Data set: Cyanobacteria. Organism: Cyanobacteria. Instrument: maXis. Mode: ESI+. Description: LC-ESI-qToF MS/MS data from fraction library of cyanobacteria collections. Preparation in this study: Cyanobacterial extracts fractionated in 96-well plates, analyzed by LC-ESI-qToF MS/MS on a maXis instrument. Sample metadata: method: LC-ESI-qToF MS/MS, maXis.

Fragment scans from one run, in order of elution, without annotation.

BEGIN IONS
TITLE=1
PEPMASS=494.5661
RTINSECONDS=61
158.963 12
212.897 6
226.953 21
242.282 5
288.925 5
289.907 5
302.851 7
336.849 6
349.793 6
359.858 6
376.801 5
381.833 5
382.198 5
384.326 7
396.041 5
400.804 6
414.279 5
417.913 5
434.894 6
437.250 5
447.291 5
452.467 5
463.768 5
492.559 5
494.565 100
END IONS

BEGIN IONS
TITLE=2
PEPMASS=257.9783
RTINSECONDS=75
104.931 7
117.091 10
127.112 6
130.979 9
134.956 38
135.959 6
137.889 6
147.121 8
149.941 6
152.971 7
155.138 6
162.979 6
165.120 6
169.012 7
177.949 6
178.946 100
179.946 12
180.982 6
182.084 6
196.958 6
197.968 7
200.942 7
200.996 6
201.934 6
207.178 6
210.144 7
219.914 6
256.268 7
END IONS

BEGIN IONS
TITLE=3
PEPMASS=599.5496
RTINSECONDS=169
140.142 10
173.146 8
208.965 6
240.924 7
245.134 7
250.217 7
275.076 6
287.860 7
319.028 7
319.117 9
354.880 6
378.147 8
388.194 7
400.859 7
413.170 7
419.171 8
440.920 6
461.422 8
461.853 7
462.855 9
469.123 6
483.006 7
486.434 6
488.414 6
497.983 6
519.271 7
568.254 6
599.546 100
END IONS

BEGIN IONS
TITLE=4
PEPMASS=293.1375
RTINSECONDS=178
109.106 6
123.079 7
127.075 7
131.090 7
132.019 7
140.106 8
145.105 7
146.065 7
157.095 7
159.122 6
160.131 31
167.111 24
185.085 8
186.108 9
188.032 7
201.171 7
218.121 6
219.145 7
233.156 7
244.126 8
250.048 6
262.988 7
267.898 6
273.190 6
273.219 15
291.146 10
291.195 7
293.136 100
END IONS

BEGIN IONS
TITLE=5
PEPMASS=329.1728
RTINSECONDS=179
101.005 2
132.074 2
140.071 3
161.099 3
162.104 4
172.955 4
175.077 3
177.059 3
181.006 4
183.135 3
201.075 3
201.863 3
229.192 2
240.217 3
246.935 3
250.970 3
251.137 2
253.081 2
258.006 3
261.174 3
262.727 3
264.928 3
268.073 2
286.137 2
287.122 6
327.126 3
327.217 2
329.171 100
END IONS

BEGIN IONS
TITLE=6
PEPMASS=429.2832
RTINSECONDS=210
105.071 8
133.062 7
161.094 9
194.112 7
195.117 6
226.962 8
263.140 9
270.984 6
297.166 8
315.150 7
325.214 6
336.111 7
347.158 7
350.895 12
351.902 6
380.837 6
382.205 6
387.175 7
387.230 11
388.247 8
389.909 6
398.714 8
414.250 7
416.132 6
424.513 7
427.145 7
427.264 7
429.279 100
END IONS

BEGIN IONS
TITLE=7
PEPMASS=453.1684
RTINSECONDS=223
142.974 6
240.998 5
250.211 5
267.181 5
293.933 6
307.140 5
348.989 6
373.217 6
374.094 6
385.223 5
408.997 7
409.134 6
437.283 5
453.167 100
END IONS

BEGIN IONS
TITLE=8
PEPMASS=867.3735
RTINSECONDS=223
453.169 100
453.232 6
454.171 30
455.165 16
456.173 6
457.080 5
END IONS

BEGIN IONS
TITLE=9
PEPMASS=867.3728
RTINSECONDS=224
437.191 6
453.168 100
454.171 19
455.166 11
END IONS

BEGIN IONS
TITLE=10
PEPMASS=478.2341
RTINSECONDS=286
164.076 1
205.060 2
215.048 1
278.935 1
281.020 2
288.915 1
309.832 2
320.947 1
342.889 1
343.084 2
366.858 2
370.274 1
379.212 1
380.993 1
399.916 1
401.306 2
412.851 2
413.288 2
417.002 2
429.271 2
441.313 1
442.267 3
442.439 1
475.239 2
475.360 1
476.309 1
476.339 2
478.235 100
END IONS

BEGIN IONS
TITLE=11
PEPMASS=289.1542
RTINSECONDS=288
137.864 8
147.984 10
158.118 11
160.132 9
177.028 20
199.040 7
200.100 12
217.201 8
219.000 9
220.934 9
233.092 27
234.093 8
246.270 11
248.119 7
262.143 7
263.069 9
273.213 13
286.307 9
287.017 9
287.070 7
287.308 11
289.155 100
END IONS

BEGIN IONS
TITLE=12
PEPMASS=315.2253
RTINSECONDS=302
131.104 9
133.986 9
173.099 10
197.968 8
211.022 8
217.160 8
231.143 10
235.209 12
237.087 10
241.106 8
241.155 8
257.974 7
258.934 9
268.944 11
272.123 9
272.924 8
273.122 9
276.130 11
277.050 8
279.976 10
280.036 7
304.102 12
313.176 9
313.228 21
315.225 100
END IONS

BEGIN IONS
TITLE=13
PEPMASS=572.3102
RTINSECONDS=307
125.063 7
140.067 6
156.079 7
221.089 9
236.943 7
239.129 6
247.972 6
288.874 6
288.923 7
289.924 6
304.894 6
313.150 7
314.156 14
325.195 8
408.833 6
410.819 6
418.874 6
438.191 6
450.108 7
450.851 8
456.783 6
472.869 8
487.909 6
490.833 7
502.846 6
537.470 8
570.359 6
572.309 100
END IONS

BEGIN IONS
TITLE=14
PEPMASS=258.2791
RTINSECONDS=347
107.084 4
134.083 4
137.096 4
137.112 4
145.991 4
147.121 6
162.979 5
176.911 4
179.958 4
181.124 4
198.958 5
203.964 4
210.970 5
211.166 4
238.038 4
238.087 5
240.267 5
256.072 4
256.303 31
258.280 100
END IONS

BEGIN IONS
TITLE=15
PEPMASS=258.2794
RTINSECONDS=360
97.066 4
103.078 4
128.084 9
133.064 4
146.959 5
147.945 5
165.166 4
174.947 4
178.227 5
179.104 4
179.971 5
183.777 4
198.924 5
203.105 4
207.174 8
216.919 5
220.224 5
232.962 5
240.269 5
241.161 4
241.953 4
243.175 4
256.301 60
258.279 100
END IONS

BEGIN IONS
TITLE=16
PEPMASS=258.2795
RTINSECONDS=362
103.074 4
112.135 4
121.102 4
127.036 4
135.120 3
137.094 4
143.997 4
152.116 4
179.963 4
189.085 4
191.936 5
203.802 4
204.180 4
208.198 4
223.009 5
227.130 3
235.964 4
239.169 4
239.871 3
256.265 7
256.300 37
258.279 100
END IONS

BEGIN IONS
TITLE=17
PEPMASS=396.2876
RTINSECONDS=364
95.086 2
133.067 2
153.093 2
169.108 3
173.115 3
191.110 2
198.112 2
209.113 2
253.155 2
282.798 2
296.303 2
296.848 3
310.165 2
343.959 2
354.214 2
354.919 2
356.285 2
377.397 2
385.408 2
390.752 2
393.207 2
394.219 2
394.736 3
396.288 100
END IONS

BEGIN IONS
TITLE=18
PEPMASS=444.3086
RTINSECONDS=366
117.069 3
140.890 3
220.934 2
226.953 2
233.166 2
248.100 2
288.922 3
301.143 2
315.014 3
347.285 3
358.870 2
365.951 2
370.090 2
377.246 2
380.046 2
382.864 3
384.018 2
384.166 3
389.203 2
411.368 3
417.173 2
435.234 3
441.266 13
441.771 9
442.274 4
442.334 2
442.761 3
444.309 100
END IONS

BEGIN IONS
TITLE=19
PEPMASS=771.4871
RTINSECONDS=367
133.087 7
140.902 5
159.967 7
177.128 6
178.112 6
182.140 7
226.951 10
243.939 6
292.229 5
301.143 5
308.016 5
323.136 5
376.824 5
390.102 5
430.910 7
566.870 5
571.247 6
647.975 5
671.856 6
675.353 6
677.454 5
685.435 6
710.939 5
719.642 6
740.258 6
751.607 7
768.517 6
771.487 100
END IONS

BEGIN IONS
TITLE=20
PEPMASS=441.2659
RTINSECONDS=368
141.150 22
226.950 27
231.215 27
264.996 22
271.896 21
275.122 29
276.232 23
292.239 21
294.202 19
333.217 21
357.017 25
358.749 17
370.235 18
371.158 19
372.156 22
384.142 31
384.966 18
399.243 19
400.111 19
426.284 28
429.791 19
438.249 17
439.198 20
439.291 20
441.263 100
END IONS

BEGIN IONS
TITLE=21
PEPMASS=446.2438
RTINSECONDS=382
155.066 2
225.115 2
226.951 1
238.154 1
243.946 2
264.931 1
268.106 2
269.019 1
273.227 1
281.056 1
302.830 1
319.056 1
319.159 1
326.116 1
331.247 1
348.985 1
377.164 1
383.162 1
385.860 2
399.816 1
401.158 1
405.066 2
419.183 1
427.240 1
443.217 1
443.250 1
444.382 1
446.244 100
END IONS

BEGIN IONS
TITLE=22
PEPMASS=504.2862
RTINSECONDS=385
165.094 1
224.898 1
359.203 1
393.107 1
400.967 1
468.309 1
485.345 1
496.252 1
502.370 1
504.285 100
END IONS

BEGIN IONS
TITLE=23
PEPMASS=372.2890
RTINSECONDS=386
165.110 77
227.127 43
228.930 53
245.212 100
247.254 51
268.986 44
271.935 42
280.256 50
288.826 63
288.928 47
293.213 42
295.169 43
310.841 63
312.274 51
325.940 58
370.733 45
372.284 74
END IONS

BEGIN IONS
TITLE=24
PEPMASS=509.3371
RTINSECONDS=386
89.080 6
142.834 5
239.175 5
276.897 4
285.071 6
288.914 4
294.202 4
371.164 5
371.224 4
439.170 6
441.321 4
442.279 4
449.791 5
468.326 5
484.866 5
489.276 5
490.325 4
505.278 4
506.284 100
507.075 4
507.287 73
507.322 75
507.679 5
507.806 11
END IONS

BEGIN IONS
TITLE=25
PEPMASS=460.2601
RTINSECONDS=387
120.079 65
155.059 48
156.076 49
199.096 54
251.933 58
315.187 37
316.191 67
322.303 63
337.169 78
368.094 57
377.203 93
406.775 53
407.791 48
410.940 60
413.227 47
416.254 58
423.231 46
460.258 100
END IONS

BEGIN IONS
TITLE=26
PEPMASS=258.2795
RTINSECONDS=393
107.084 7
118.948 7
130.087 7
134.953 5
147.084 5
149.046 6
159.087 5
175.044 8
181.078 5
189.870 5
217.122 5
217.947 5
219.802 5
240.272 5
256.264 13
258.279 100
END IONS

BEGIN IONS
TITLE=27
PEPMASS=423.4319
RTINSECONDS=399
128.955 10
140.142 13
141.150 8
142.050 6
146.981 7
152.042 7
172.056 6
196.881 8
216.923 6
220.934 7
222.908 6
227.124 7
235.212 9
239.148 7
275.129 6
276.228 13
278.931 7
284.963 6
286.050 7
288.919 9
294.923 7
321.133 6
337.127 6
374.171 7
398.683 7
419.269 7
421.290 17
423.430 100
END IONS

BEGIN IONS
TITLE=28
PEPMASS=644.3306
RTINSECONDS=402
158.967 6
226.857 6
229.150 6
254.143 6
264.110 6
270.114 5
271.060 6
281.143 8
297.094 6
332.956 5
363.186 27
364.190 18
383.194 14
384.220 6
401.216 9
437.238 5
441.873 7
446.879 5
485.231 7
524.267 7
525.266 6
558.782 5
566.676 5
580.383 6
600.350 5
612.835 6
616.773 7
644.331 100
END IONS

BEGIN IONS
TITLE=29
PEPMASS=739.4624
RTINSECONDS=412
132.988 6
158.961 7
226.952 16
234.107 9
265.139 6
298.021 6
303.194 6
321.232 6
347.181 5
361.154 7
377.311 5
398.103 7
437.146 7
454.289 5
469.917 6
480.760 6
499.294 6
520.869 6
529.330 12
563.222 6
624.418 6
626.375 10
626.429 8
627.369 18
671.836 6
672.439 6
685.722 7
739.462 100
END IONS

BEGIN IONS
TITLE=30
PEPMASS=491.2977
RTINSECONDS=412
107.049 9
125.021 8
143.072 10
169.051 9
172.105 8
184.066 10
200.928 9
260.911 10
265.175 7
288.181 10
288.925 9
343.106 9
351.895 9
358.960 9
370.848 11
379.169 13
404.094 8
407.799 9
443.196 8
446.159 8
491.299 100
END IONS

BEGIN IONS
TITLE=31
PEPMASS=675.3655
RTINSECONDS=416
129.983 7
254.940 7
269.124 7
272.958 7
292.892 7
322.847 7
330.270 7
348.288 8
348.331 8
349.178 100
349.242 7
349.285 9
350.053 10
350.178 14
351.188 7
351.283 6
351.828 6
367.186 8
460.862 7
491.150 8
497.269 6
513.235 8
537.050 7
582.039 6
662.454 7
672.419 6
673.359 6
675.358 7
END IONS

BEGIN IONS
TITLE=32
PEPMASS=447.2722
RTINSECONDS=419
146.986 6
195.098 5
213.080 7
217.087 6
221.144 6
226.950 6
243.942 6
278.015 6
278.888 5
283.192 6
313.017 5
319.238 5
321.893 5
332.897 6
339.169 6
371.335 6
383.129 5
400.218 6
408.048 6
411.356 6
413.150 7
422.883 6
427.200 6
436.984 5
444.282 5
445.285 6
445.332 7
447.272 100
END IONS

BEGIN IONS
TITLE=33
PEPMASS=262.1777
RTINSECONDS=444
63.964 10
221.929 10
238.124 7
240.303 10
259.277 9
262.177 100
END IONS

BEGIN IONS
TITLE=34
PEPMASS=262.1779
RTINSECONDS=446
112.070 7
136.900 5
162.981 7
170.953 6
183.065 5
218.930 5
222.994 6
225.160 5
260.086 5
260.226 5
260.292 6
262.176 100
END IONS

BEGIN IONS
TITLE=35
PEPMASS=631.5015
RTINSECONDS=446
158.966 7
214.861 6
226.953 6
247.148 6
247.204 6
248.163 7
260.236 6
262.178 100
263.179 15
263.734 5
264.179 5
278.151 8
278.928 5
353.322 6
356.911 6
362.931 7
374.303 6
386.239 6
390.275 5
392.310 55
393.313 13
394.331 10
407.007 6
414.838 7
430.903 5
490.849 5
502.278 6
538.776 6
END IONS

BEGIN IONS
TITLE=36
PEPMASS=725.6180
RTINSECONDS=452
129.987 8
158.966 8
301.173 7
302.172 9
304.314 7
313.055 9
314.843 9
316.077 8
321.910 7
353.217 9
366.857 8
370.970 7
374.302 100
374.360 9
375.308 42
388.888 7
392.830 9
408.341 7
427.783 10
483.863 7
503.251 9
553.224 7
593.866 10
653.325 7
657.356 7
691.193 9
691.287 7
691.790 8
END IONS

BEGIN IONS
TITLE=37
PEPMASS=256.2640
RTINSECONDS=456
95.084 1
109.096 2
111.119 1
138.100 1
147.111 2
173.046 2
189.087 2
195.136 1
213.919 2
214.917 1
219.103 1
226.881 2
228.238 1
237.163 2
239.141 1
240.075 2
256.263 100
END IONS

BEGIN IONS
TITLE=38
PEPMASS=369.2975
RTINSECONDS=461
78.034 3
97.107 4
111.040 3
135.116 4
233.150 3
236.105 3
237.112 4
240.964 4
275.103 3
277.093 3
282.276 3
291.203 4
295.177 4
301.170 3
309.111 3
321.132 3
323.251 3
329.172 4
345.244 3
351.287 3
354.334 4
356.071 3
367.244 4
369.297 100
END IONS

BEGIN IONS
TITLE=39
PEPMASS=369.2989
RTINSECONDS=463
143.086 4
166.168 5
199.166 4
234.145 5
236.854 4
256.984 5
257.942 5
299.094 4
302.951 6
310.105 5
310.200 5
312.113 5
327.196 4
360.274 5
366.873 4
367.152 4
367.239 19
369.296 100
END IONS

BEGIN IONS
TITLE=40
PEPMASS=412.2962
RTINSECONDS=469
128.063 7
133.076 7
133.101 6
145.097 8
172.037 8
181.942 7
213.126 7
215.057 7
230.157 6
241.165 9
241.195 8
275.102 7
286.171 7
295.162 10
310.157 8
315.112 8
352.283 13
352.321 9
364.129 8
364.999 6
374.300 14
376.317 100
377.322 47
393.304 9
394.153 6
395.185 8
409.235 7
412.297 49
END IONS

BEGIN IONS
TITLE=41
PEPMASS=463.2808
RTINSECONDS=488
90.978 83
122.995 71
157.080 71
173.078 71
177.086 69
191.035 100
236.202 83
242.281 64
303.869 63
330.993 47
362.115 66
381.311 61
393.051 59
393.312 64
395.917 66
418.909 81
423.824 76
460.242 63
END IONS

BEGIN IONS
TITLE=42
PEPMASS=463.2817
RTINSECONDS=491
147.080 60
243.945 62
289.135 60
297.798 62
305.903 62
350.888 60
354.259 68
370.868 56
377.153 87
385.235 65
393.241 73
400.321 46
401.335 67
407.184 75
411.800 70
420.211 60
420.284 59
445.327 59
446.361 100
461.290 38
461.322 62
END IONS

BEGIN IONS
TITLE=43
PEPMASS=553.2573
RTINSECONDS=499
234.175 5
281.897 6
283.078 4
283.149 4
288.926 5
299.090 5
343.910 5
347.214 5
370.848 6
375.207 6
379.840 5
380.317 6
415.049 5
420.179 5
449.301 4
465.200 5
471.471 5
496.115 5
500.593 5
502.216 4
514.168 5
521.010 5
525.950 5
532.309 7
549.813 5
551.353 32
551.408 8
553.257 100
END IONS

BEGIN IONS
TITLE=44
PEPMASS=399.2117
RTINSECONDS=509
133.083 5
147.118 8
156.138 5
197.968 5
226.084 6
226.956 6
262.917 5
271.152 4
288.265 7
288.925 7
298.901 5
299.890 6
305.294 6
307.864 6
309.863 4
313.172 5
317.108 5
347.128 5
356.141 6
357.134 5
359.820 5
362.691 6
365.650 5
368.651 5
396.365 4
397.242 6
397.337 6
399.210 100
END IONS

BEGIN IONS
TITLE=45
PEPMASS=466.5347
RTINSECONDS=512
129.987 3
214.258 3
226.950 3
242.288 3
259.950 4
263.977 2
265.963 3
270.163 3
286.241 3
297.090 3
311.940 2
321.175 3
347.911 2
352.773 3
370.181 3
376.751 3
390.043 3
398.881 3
399.923 3
402.738 3
407.284 3
427.722 3
428.237 4
430.769 4
463.289 12
463.777 17
464.273 5
466.534 100
END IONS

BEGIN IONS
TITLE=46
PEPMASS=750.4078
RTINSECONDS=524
158.965 7
163.086 6
226.947 12
270.982 11
288.922 7
295.190 6
307.699 7
362.926 6
419.791 7
466.537 8
480.377 6
481.320 7
489.194 6
503.346 7
535.507 7
602.078 6
627.940 7
630.941 6
635.067 6
672.900 7
695.359 7
709.377 100
710.386 40
711.280 7
711.384 62
712.386 28
737.354 7
747.310 9
END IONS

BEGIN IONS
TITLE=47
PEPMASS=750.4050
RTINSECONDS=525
149.105 5
158.960 5
191.988 5
194.121 7
200.977 5
226.962 6
248.176 6
366.736 5
402.192 5
404.230 5
455.852 6
486.872 6
508.894 6
548.322 5
560.317 5
560.906 5
624.215 5
643.314 5
686.484 5
693.351 5
693.930 5
709.380 100
710.385 64
711.379 59
712.384 22
713.384 5
747.345 5
750.411 8
END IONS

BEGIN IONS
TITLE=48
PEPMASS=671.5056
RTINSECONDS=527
158.961 8
169.085 7
173.070 8
226.949 14
251.128 8
296.991 7
313.359 7
362.919 10
365.061 7
366.199 10
394.304 9
401.942 7
402.236 10
417.262 10
449.951 8
467.211 8
467.526 7
469.917 10
482.993 7
540.792 9
604.891 8
605.897 8
606.093 7
639.075 7
647.905 10
656.464 7
669.681 8
671.504 100
END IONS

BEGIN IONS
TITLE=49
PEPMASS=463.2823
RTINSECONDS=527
165.164 68
226.950 68
242.279 72
259.938 93
270.317 63
281.861 68
310.270 67
329.215 73
377.192 77
388.174 60
393.265 65
408.217 88
421.329 62
430.311 100
444.396 58
445.361 78
460.307 63
461.242 78
461.307 82
END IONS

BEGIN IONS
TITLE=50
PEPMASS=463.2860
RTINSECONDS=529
134.099 54
232.892 38
240.269 37
261.132 35
264.941 38
272.073 45
283.259 45
293.220 40
297.180 48
327.116 45
327.934 75
331.225 48
381.801 41
385.227 49
395.905 87
398.984 39
441.898 36
451.226 39
453.292 43
460.772 38
463.286 100
END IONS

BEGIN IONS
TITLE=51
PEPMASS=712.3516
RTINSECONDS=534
135.106 9
158.969 8
236.214 8
240.902 9
253.196 7
301.211 9
305.923 9
362.929 7
379.277 9
416.335 9
474.230 8
498.898 7
504.868 10
515.244 14
527.265 7
565.240 8
580.373 10
581.342 8
617.310 8
618.305 13
634.314 36
635.320 16
635.366 9
636.318 10
662.335 11
694.346 11
709.231 8
712.346 100
END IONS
